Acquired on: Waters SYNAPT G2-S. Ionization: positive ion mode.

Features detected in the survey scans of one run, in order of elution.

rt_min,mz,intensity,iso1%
1.80,164.108,1.2e3,-
1.82,168.113,7.1e3,-
1.82,251.139,5.3e3,-
1.82,406.207,3.7e3,-
1.82,192.103,3.4e3,-
1.82,265.154,3.4e3,-
1.82,167.107,3.1e3,-
1.82,242.139,2.6e3,-
1.82,198.112,2.4e3,-
1.82,427.136,2.2e3,-
1.82,205.097,1.8e3,-
1.82,152.108,1.3e3,-
1.82,173.096,1.1e3,-
1.82,106.066,1.0e3,-
1.82,145.065,5.9e2,-
1.84,134.060,7.3e3,-
1.84,130.066,7.1e3,-
1.84,175.148,4.4e3,-
1.84,316.212,3.5e3,-
1.84,311.166,1.8e3,-
1.84,119.086,1.6e3,-
1.84,257.081,1.4e3,-
1.84,183.101,6.7e2,-
1.84,115.055,6.3e2,-
1.84,285.119,5.8e2,-
1.84,181.122,5.6e2,-
1.85,195.101,4.9e3,-
1.85,227.139,4.6e3,-
1.85,387.162,4.0e3,-
1.85,166.123,3.9e3,-
1.85,158.061,3.8e3,-
1.85,565.155,2.4e3,-
1.85,246.170,2.1e3,-
1.85,254.139,1.8e3,-
1.85,132.045,1.6e3,-
1.87,244.097,7.6e3,-
1.87,209.129,7.5e3,-
1.87,181.086,5.2e3,-
1.87,163.075,3.1e3,-
1.87,135.081,2.4e3,-
1.87,245.186,2.0e3,-
1.87,211.133,9.8e2,-
1.87,212.129,8.7e2,-
1.89,269.149,6.0e3,-
1.89,189.127,6.0e3,-
1.89,166.086,5.9e3,-
1.89,132.102,4.7e3,-
1.89,177.055,4.3e3,-
1.89,149.096,4.3e3,-
1.89,243.134,4.1e3,-
1.89,158.097,4.1e3,-
1.89,231.113,4.1e3,-
1.89,174.092,4.0e3,-
1.89,207.138,3.5e3,-
1.89,247.130,3.1e3,-
1.89,201.125,2.9e3,-
1.89,123.044,2.9e3,-
1.89,180.066,2.8e3,-
1.89,177.091,2.8e3,-
1.89,322.130,1.2e3,-
1.89,250.143,7.6e2,-
1.92,151.112,6.2e3,-
1.92,123.117,5.4e3,-
1.92,275.139,2.8e3,-
1.92,331.132,2.7e3,-
1.92,143.072,2.5e3,-
1.92,341.170,2.4e3,-
1.93,261.123,8.2e3,-
1.93,122.060,2.5e3,-
1.93,176.072,2.4e3,-
1.93,162.092,2.3e3,-
1.93,128.071,2.1e3,-
1.93,176.107,2.1e3,-
1.93,148.076,2.0e3,-
1.93,357.151,1.9e3,-
1.93,177.164,1.0e3,-
1.93,215.105,7.8e2,-
1.95,209.117,7.0e3,-
1.95,550.342,2.9e3,-
1.95,131.086,2.7e3,-
1.95,186.113,2.6e3,-
1.95,314.196,1.5e3,-
1.95,191.143,1.3e3,-
1.95,345.151,1.0e3,-
1.95,228.123,8.4e2,-
1.97,463.087,4.4e3,-
1.97,165.091,3.0e3,-
1.97,275.105,1.5e3,-
1.97,253.118,1.2e3,-
1.97,252.134,1.1e3,-
1.97,423.163,9.4e2,-
1.97,293.147,5.6e2,-
1.99,302.150,8.2e3,-
1.99,287.055,4.7e3,-
1.99,179.107,3.5e3,-
1.99,240.122,3.5e3,-
1.99,125.096,2.2e3,-
1.99,136.076,1.8e3,-
1.99,159.092,1.2e3,-
1.99,280.116,6.3e2,-
2.00,275.091,2.2e3,-
2.00,207.065,2.1e3,-
2.00,451.123,1.9e3,-
2.00,177.102,1.7e3,-
2.00,206.047,1.5e3,-
2.02,151.112,8.4e3,-
2.02,170.081,8.0e3,-
2.02,123.117,7.3e3,-
2.02,208.133,6.9e3,-
2.02,303.155,6.7e3,-
2.02,158.082,5.6e3,-
2.02,244.100,4.4e3,-
2.02,131.049,3.4e3,-
2.02,342.190,2.7e3,-
2.02,107.086,2.3e3,-
2.02,112.076,2.2e3,-
2.02,248.127,1.7e3,-
2.02,153.055,1.4e3,-
2.02,193.159,1.1e3,-
2.02,195.077,9.4e2,-
2.02,225.148,5.5e2,-
2.04,196.097,5.1e3,-
2.04,236.090,2.8e3,-
2.04,371.131,1.8e3,-
2.04,360.192,1.6e3,-
2.04,245.128,6.6e2,-
2.05,251.139,7.4e3,11
2.05,255.134,5.6e3,-
2.05,353.084,2.7e3,-
2.05,216.123,2.3e3,-
2.05,192.102,2.2e3,-
2.05,279.134,1.9e3,-
2.05,238.106,1.9e3,-
2.05,151.076,1.7e3,-
2.05,207.101,1.4e3,-
2.05,244.117,1.3e3,-
2.05,206.082,1.3e3,-
2.05,139.112,9.4e2,-
2.07,242.139,6.5e3,-
2.07,118.065,4.4e3,-
2.07,210.110,3.3e3,-
2.07,264.121,3.0e3,-
2.07,267.120,2.9e3,-
2.07,144.045,2.9e3,-
2.07,137.096,2.7e3,-
2.07,252.121,2.4e3,-
2.07,163.039,2.2e3,-
2.07,292.121,1.7e3,-
2.07,230.139,1.6e3,-
2.07,153.091,8.5e2,-
2.09,128.050,8.6e3,-
2.09,280.165,3.0e3,-
2.09,174.055,2.7e3,-
2.09,193.086,2.4e3,-
2.09,241.105,2.2e3,-
2.09,239.090,2.0e3,-
2.09,269.136,9.9e2,-
2.09,346.186,8.8e2,-
2.09,117.070,6.0e2,-
2.09,399.164,5.4e2,-
2.09,144.103,4.1e2,-
2.11,225.110,8.1e3,-
2.11,274.107,6.0e3,-
2.11,209.117,5.4e3,-
2.11,265.155,5.3e3,-
2.11,194.081,5.0e3,-
2.11,253.155,4.8e3,-
2.11,329.154,4.4e3,-
2.11,149.096,4.3e3,-
2.11,191.107,4.0e3,-
2.11,167.106,2.8e3,-
2.11,120.081,2.7e3,-
2.11,154.123,2.6e3,-
2.11,249.111,2.5e3,-
2.11,227.127,2.3e3,-
2.11,260.149,2.1e3,-
2.11,131.086,1.9e3,-
2.11,240.123,1.9e3,-
2.11,288.126,1.7e3,-
2.11,148.076,9.4e2,-
2.11,253.142,7.4e2,-
2.11,139.076,6.6e2,-
2.11,177.128,5.4e2,-
2.12,331.136,7.6e3,-
2.12,150.092,4.8e3,-
2.12,163.112,4.7e3,-
2.12,162.092,2.9e3,-
2.12,219.102,2.7e3,-
2.12,121.102,2.2e3,-
2.12,145.102,2.1e3,-
2.12,135.117,1.8e3,-
2.12,105.070,1.2e3,-
2.12,190.086,9.8e2,-
2.12,189.091,9.0e2,-
2.12,173.098,7.0e2,-
2.12,262.109,6.9e2,-
2.12,283.165,6.2e2,-
2.12,203.106,5.8e2,-
2.14,238.144,3.8e3,-
2.14,209.154,2.4e3,-
2.14,461.106,2.2e3,-
2.14,425.177,2.0e3,-
2.14,207.065,1.5e3,-
2.14,427.194,1.1e3,-
2.14,161.096,9.5e2,-
2.14,221.118,6.6e2,-
2.16,211.144,2.9e3,-
2.16,234.149,2.7e3,-
2.16,279.169,2.3e3,-
2.16,219.138,1.0e3,-
2.16,341.120,8.0e2,-
2.16,309.130,7.8e2,-
2.19,423.198,4.2e3,-
2.19,184.097,3.7e3,-
2.19,123.117,3.7e3,-
2.19,592.297,3.0e3,31
2.19,147.044,2.9e3,-
2.19,147.081,1.9e3,-
2.19,441.172,9.1e2,-
2.20,196.095,3.7e3,-
2.20,273.076,3.0e3,-
2.20,291.101,2.4e3,-
2.20,245.095,1.9e3,-
2.20,423.162,8.3e2,-
2.22,438.239,7.5e3,-
2.22,194.191,6.6e3,-
2.22,109.101,5.7e3,-
2.22,239.139,5.5e3,-
2.22,230.139,5.5e3,-
2.22,165.091,4.9e3,-
2.22,192.102,4.4e3,-
2.22,155.107,3.7e3,-
2.22,279.134,3.6e3,-
2.22,238.144,3.1e3,-
2.22,141.091,3.0e3,-
2.22,170.118,2.6e3,-
2.22,123.081,2.5e3,-
2.22,387.126,2.1e3,-
2.22,134.097,2.0e3,-
2.22,328.212,1.6e3,-
2.22,355.173,1.4e3,-
2.22,189.112,1.3e3,-
2.22,159.102,1.3e3,-
2.22,171.102,1.2e3,-
2.22,265.105,8.8e2,-
2.22,303.049,8.7e2,-
2.22,143.107,8.6e2,-
2.22,179.070,8.0e2,-
2.24,225.160,6.1e3,-
2.24,133.102,3.7e3,-
2.24,193.123,2.9e3,-
2.24,684.213,1.7e3,-
2.24,175.112,1.4e3,-
2.24,147.117,1.3e3,-
2.25,297.167,5.3e3,-
2.25,440.189,3.4e3,-
2.25,152.107,3.2e3,-
2.25,156.066,2.0e3,-
2.25,223.095,2.0e3,-
2.25,290.142,1.8e3,-
2.25,160.076,1.8e3,-
2.25,221.154,1.6e3,-
2.25,316.122,1.5e3,-
2.25,204.069,8.5e2,-
2.25,323.159,5.6e2,-
2.25,203.143,5.0e2,-
2.27,109.065,7.4e3,-
2.27,385.077,3.3e3,-
2.27,373.147,2.8e3,-
2.27,197.117,1.9e3,-
2.27,153.090,1.2e3,-
2.27,463.254,1.2e3,-
2.27,254.139,9.9e2,-
2.27,211.096,8.7e2,-
2.27,272.150,8.2e2,-
2.27,263.090,7.9e2,-
2.29,267.080,7.2e3,-
2.29,266.138,4.5e3,-
2.29,173.117,3.5e3,-
2.29,351.137,2.6e3,-
2.29,274.108,2.0e3,-
2.29,285.076,1.9e3,-
2.29,215.084,1.4e3,-
2.29,306.132,1.3e3,-
2.29,253.119,1.1e3,-
2.29,301.120,1.0e3,-
2.31,327.202,3.9e3,-
2.31,360.147,3.2e3,-
2.31,181.123,3.1e3,-
2.31,163.112,2.3e3,-
2.31,330.228,2.0e3,-
2.31,200.129,1.4e3,-
2.31,211.170,1.2e3,-
2.31,265.154,8.1e2,-
2.31,338.088,4.2e2,-
2.32,269.172,3.5e3,-
2.32,212.129,2.1e3,26
2.32,242.139,1.5e3,-
2.32,249.111,1.3e3,-
2.32,193.159,1.3e3,-
2.32,225.149,5.2e2,-
2.32,265.143,4.2e2,-
2.34,282.131,3.3e3,-
2.34,344.207,2.5e3,-
2.34,251.127,2.4e3,-
2.34,328.211,1.7e3,-
2.34,371.131,1.1e3,-
2.34,309.130,9.0e2,-
2.34,233.117,9.0e2,-
2.34,251.090,7.1e2,-
2.34,267.158,5.0e2,-
2.34,215.107,4.2e2,-
2.36,433.112,8.4e3,-
2.36,469.074,7.0e3,-
2.36,123.044,4.2e3,-
2.36,326.196,3.9e3,-
2.36,211.131,3.6e3,-
2.36,179.107,2.1e3,-
2.36,205.098,1.9e3,-
2.36,293.149,1.5e3,-
2.36,121.065,1.4e3,-
2.36,554.223,1.2e3,-
2.36,255.120,1.1e3,-
2.36,188.107,8.2e2,-
2.36,229.086,7.5e2,-
2.36,237.111,6.7e2,-
2.36,247.133,6.6e2,-
2.36,229.120,5.9e2,-
2.36,226.106,5.9e2,-
2.36,133.065,5.7e2,-
2.36,237.148,5.6e2,-
2.36,221.116,4.3e2,-
2.37,299.128,2.2e3,-
2.37,259.144,1.7e3,-
2.37,197.118,1.5e3,-
2.37,223.133,9.7e2,-
2.37,427.196,8.6e2,-
2.37,221.079,4.3e2,-
2.39,195.100,2.5e3,-
2.39,369.152,1.9e3,-
2.39,196.094,1.8e3,-
2.39,396.169,1.3e3,-
2.39,327.123,9.0e2,-
2.39,125.060,5.6e2,-
2.39,292.118,4.9e2,-
2.41,151.112,5.8e3,-
2.41,111.081,4.7e3,-
2.41,170.082,4.4e3,-
2.41,123.117,4.2e3,-
2.41,208.133,3.8e3,-
2.41,158.082,3.7e3,17
2.41,297.167,2.5e3,-
2.41,425.178,2.3e3,-
2.41,288.090,1.9e3,-
2.41,442.172,9.5e2,-
2.43,348.184,2.9e3,-
2.43,175.149,2.3e3,-
2.43,233.154,1.6e3,-
2.43,223.169,1.4e3,-
2.43,251.165,7.3e2,-
2.43,284.092,6.9e2,-
2.45,469.074,8.0e3,22
2.45,485.047,3.0e3,-
2.45,177.128,1.2e3,-
2.45,239.089,1.0e3,-
2.45,298.147,6.5e2,-
2.45,201.124,5.7e2,-
2.47,224.128,5.2e3,-
2.47,264.121,3.7e3,-
2.47,426.175,2.9e3,-
2.47,239.126,1.7e3,-
2.47,427.191,1.2e3,-
2.47,178.123,8.2e2,-
2.49,241.104,2.5e3,-
2.49,408.163,1.6e3,-
2.49,322.132,1.5e3,-
2.49,238.144,7.8e2,-
2.49,344.113,7.2e2,-
2.51,270.079,6.3e3,-
2.51,190.123,4.8e3,19
2.51,369.151,2.5e3,-
2.51,304.120,1.8e3,-
2.51,325.175,1.0e3,-
2.51,337.163,5.5e2,-
2.51,268.121,3.9e2,-
2.52,234.149,6.3e3,-
2.52,223.096,1.7e3,-
2.52,181.086,1.6e3,-
2.52,287.055,1.5e3,-
2.52,251.163,1.0e3,-
2.52,401.181,9.2e2,-
2.52,249.148,6.1e2,-
2.52,311.182,5.4e2,-
2.52,279.158,5.2e2,-
2.54,282.131,3.2e3,11
2.54,156.066,3.1e3,-
2.54,343.186,3.0e3,-
2.54,166.123,2.7e3,-
2.54,483.133,2.3e3,-
2.54,297.167,2.0e3,-
